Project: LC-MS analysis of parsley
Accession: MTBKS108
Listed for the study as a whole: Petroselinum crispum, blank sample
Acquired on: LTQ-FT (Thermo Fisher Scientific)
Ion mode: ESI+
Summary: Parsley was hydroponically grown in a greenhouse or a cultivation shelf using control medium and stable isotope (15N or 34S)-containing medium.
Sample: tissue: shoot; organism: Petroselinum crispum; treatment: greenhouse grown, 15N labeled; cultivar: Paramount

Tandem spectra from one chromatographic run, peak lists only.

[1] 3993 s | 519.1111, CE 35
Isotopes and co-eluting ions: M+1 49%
271.0909 <100>
433.0978 <24>

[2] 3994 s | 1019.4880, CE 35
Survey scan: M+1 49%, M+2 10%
857.2125 <100>
311.0909 <51>
1001.2664 <36>
839.3627 <29>
889.3081 <25>
727.2091 <18>
821.3872 <12>
461.3444 <11>
529.4257 <10>
691.4172 <9>
983.4189 <8>
943.2899 <8>
709.5597 <7>
871.3252 <6>

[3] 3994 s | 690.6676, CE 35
673.0377 <100>
672.1076 <99>
646.2478 <74>
433.0027 <67>
653.4403 <64>
647.4235 <49>
427.1343 <39>
655.1417 <34>
423.0303 <32>
556.5375 <30>
609.3264 <29>
445.3285 <28>
410.3183 <28>
408.1606 <27>

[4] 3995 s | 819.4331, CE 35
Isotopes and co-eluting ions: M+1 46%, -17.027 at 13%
801.2555 <100>
657.1733 <16>
638.7462 <13>
775.3702 <10>
517.5955 <8>
585.4572 <8>
774.7545 <6>
705.6188 <5>
253.1290 <5>
493.4907 <5>
772.9353 <4>
679.5503 <4>
683.1119 <4>

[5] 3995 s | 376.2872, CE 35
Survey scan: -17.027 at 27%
358.1813 <100>
359.3055 <86>
341.1346 <66>
330.3435 <49>
348.2745 <28>
259.2201 <24>
333.2595 <24>
172.9673 <21>
151.9454 <20>
313.2422 <19>
274.1334 <18>
123.0759 <18>
334.2843 <17>
322.3231 <16>

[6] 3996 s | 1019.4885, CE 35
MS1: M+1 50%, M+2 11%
857.3109 <100>
311.1636 <48>
1001.2716 <36>
889.2297 <29>
839.4153 <26>
727.1278 <25>
461.3661 <16>
856.6797 <16>
821.4229 <13>
838.7809 <13>
709.2551 <12>
691.4123 <11>
943.3431 <11>
871.3978 <8>

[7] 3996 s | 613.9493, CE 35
595.3940 <100>
348.6516 <77>
407.6653 <73>
479.2501 <71>
355.1925 <55>
525.4185 <51>
553.4075 <46>
394.9886 <45>
554.1578 <41>
483.2067 <41>
339.3438 <39>
349.4181 <36>
502.8229 <31>
469.0458 <30>

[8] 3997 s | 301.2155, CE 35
283.2370 <100>
286.0487 <35>
265.1767 <17>
173.0854 <13>
137.0652 <10>
269.2418 <7>
171.1321 <6>
287.1805 <5>
135.0798 <5>

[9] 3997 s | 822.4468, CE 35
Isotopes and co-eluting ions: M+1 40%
607.2036 <100>
463.0751 <58>
751.4479 <36>
646.2823 <28>
445.4947 <27>
652.0227 <25>
804.1966 <24>
608.3242 <22>
793.8528 <20>
704.2501 <18>
559.7539 <15>
792.3691 <15>
631.4197 <12>
660.2227 <11>

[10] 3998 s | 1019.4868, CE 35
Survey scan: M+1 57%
858.2820 <100>
311.1376 <68>
1002.2798 <53>
840.3607 <45>
890.0892 <23>
822.4882 <18>
984.3979 <15>
857.2168 <15>
728.3031 <14>
710.6828 <11>
462.4171 <11>
944.4977 <10>
839.5309 <8>
461.3293 <7>

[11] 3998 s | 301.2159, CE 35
283.1772 <100>
286.0170 <41>
265.2136 <21>
173.0937 <14>
137.0933 <10>
171.1126 <7>
287.1301 <6>
225.1527 <5>
135.0556 <5>
255.2172 <4>

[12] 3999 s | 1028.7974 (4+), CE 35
1298.1888 <100>
1384.4911 <96>
922.1320 <89>
645.9194 <75>
1324.4093 <66>
1198.2175 <51>
1091.5994 <50>
666.5530 <45>
1020.1766 <31>
1386.6224 <31>
1206.4374 <27>
1272.1606 <26>
1458.6113 <23>
905.5499 <22>

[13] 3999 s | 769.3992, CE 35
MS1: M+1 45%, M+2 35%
751.4545 <100>
606.8349 <39>
710.3133 <31>
723.1578 <27>
675.3448 <25>
455.2316 <23>
607.5256 <23>
715.4374 <21>
702.1694 <19>
688.8278 <15>
447.2404 <14>
757.0093 <14>
664.8504 <14>
732.8331 <12>

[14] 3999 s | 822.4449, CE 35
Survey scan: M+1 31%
607.4008 <100>
463.3675 <34>
751.3183 <30>
804.2884 <26>
468.1618 <19>
662.2568 <19>
764.4437 <18>
766.0972 <15>
703.8040 <13>
692.2149 <12>
732.9317 <9>
675.3527 <9>
459.4549 <8>
446.2124 <8>

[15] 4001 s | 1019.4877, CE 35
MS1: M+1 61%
858.2314 <100>
1002.2544 <53>
840.3671 <52>
311.1127 <43>
890.3438 <34>
728.2942 <20>
857.4321 <20>
727.2401 <16>
944.3671 <15>
312.1127 <14>
984.4631 <12>
710.3502 <11>
822.2020 <9>
474.0768 <7>

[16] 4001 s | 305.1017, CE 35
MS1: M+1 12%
203.0270 <100>

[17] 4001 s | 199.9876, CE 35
158.9363 <100>
182.0093 <18>
154.9540 <8>
97.0354 <8>
172.0719 <6>
129.0636 <6>
154.0970 <5>
136.0760 <5>
83.9852 <5>
182.8483 <4>

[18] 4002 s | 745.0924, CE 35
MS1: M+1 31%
704.0638 <100>
726.8040 <33>
721.7169 <18>
318.9323 <12>
271.1396 <12>
469.2936 <11>
507.1066 <9>
683.7161 <8>
673.8013 <6>
495.1482 <6>
727.5256 <6>
640.1003 <6>
677.5856 <5>
712.9111 <5>

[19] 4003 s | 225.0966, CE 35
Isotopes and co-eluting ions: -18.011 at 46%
207.0329 <100>
197.0937 <21>
179.0185 <20>
189.0484 <20>
183.9366 <18>
165.0338 <14>
183.1077 <13>
147.0089 <9>
209.0979 <9>
105.0090 <9>
208.2380 <9>
151.0371 <5>
126.9693 <4>
181.1362 <4>

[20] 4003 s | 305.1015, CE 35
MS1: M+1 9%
202.9603 <100>

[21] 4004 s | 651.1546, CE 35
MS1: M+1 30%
271.0751 <100>
520.1555 <100>
271.9955 <93>
519.2932 <35>
566.1556 <8>
433.3663 <7>
434.1137 <7>
404.1705 <5>
476.1791 <5>
403.3692 <5>

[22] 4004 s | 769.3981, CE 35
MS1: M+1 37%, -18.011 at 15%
751.3585 <100>
607.1913 <83>
733.4067 <45>
339.4116 <34>
689.4903 <28>
381.2762 <26>
483.0416 <25>
589.3192 <24>
413.1863 <22>
293.6841 <22>
293.0268 <19>
537.1789 <18>
283.8972 <18>
467.8328 <16>

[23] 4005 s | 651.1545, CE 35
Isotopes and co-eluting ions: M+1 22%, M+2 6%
271.0465 <100>
520.1474 <93>
272.0379 <88>
519.0746 <23>
566.2136 <15>
434.1635 <11>
403.1402 <6>
633.9850 <5>
433.0681 <5>
404.3128 <4>

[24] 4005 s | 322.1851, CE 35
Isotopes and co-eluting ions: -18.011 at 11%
304.2168 <100>
110.9473 <21>
275.9940 <16>
265.9343 <8>
205.1258 <8>
288.1518 <7>
98.9203 <7>
305.2232 <7>
112.9888 <6>
287.1235 <6>
283.3291 <5>
194.2368 <5>
279.3381 <5>
110.0291 <4>

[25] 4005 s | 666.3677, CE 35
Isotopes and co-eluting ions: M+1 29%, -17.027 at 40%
648.2403 <100>
325.2245 <47>
564.5877 <38>
616.3424 <36>
622.0376 <33>
606.4998 <32>
467.2576 <32>
628.2900 <30>
453.2300 <30>
634.2488 <26>
280.3013 <26>
386.4732 <22>
322.9221 <22>
572.5192 <21>

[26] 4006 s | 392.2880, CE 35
148.8864 <100>
150.0483 <61>
279.9959 <42>
374.2162 <35>
166.9947 <27>
278.9896 <23>
334.1563 <17>
295.0585 <17>
362.6815 <14>
375.0411 <13>
261.7996 <8>
342.6743 <8>
260.1133 <8>
346.2861 <7>

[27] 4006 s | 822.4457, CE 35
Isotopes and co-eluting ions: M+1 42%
608.5585 <100>
607.8282 <84>
464.4035 <47>
642.3262 <28>
772.8959 <28>
787.2538 <22>
805.1263 <19>
763.3101 <19>
761.2684 <18>
625.2320 <17>
791.3209 <17>
729.2612 <17>
774.7277 <14>
245.2737 <12>

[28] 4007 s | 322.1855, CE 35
304.1041 <100>
303.3242 <36>
275.9666 <24>
98.9217 <23>
305.0576 <15>
111.0262 <14>
301.2979 <13>
281.1048 <12>
228.2633 <12>
286.1935 <11>
298.9589 <11>
277.2016 <10>
291.1222 <10>
295.2191 <10>

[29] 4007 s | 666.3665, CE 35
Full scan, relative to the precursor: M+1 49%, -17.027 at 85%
648.4448 <100>
647.6771 <68>
325.0422 <47>
634.4072 <38>
468.3966 <32>
348.2390 <31>
486.8381 <30>
454.6658 <27>
326.1815 <27>
302.3197 <26>
649.0993 <25>
512.4957 <22>
503.9933 <21>
541.4496 <20>

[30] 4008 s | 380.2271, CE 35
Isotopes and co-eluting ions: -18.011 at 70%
362.1090 <100>
320.1576 <27>
322.2089 <22>
250.1655 <20>
349.9241 <20>
363.2738 <20>
339.2416 <18>
253.7596 <17>
154.8212 <17>
232.0990 <14>
348.0641 <13>
210.2506 <11>
264.0849 <10>
234.0653 <9>
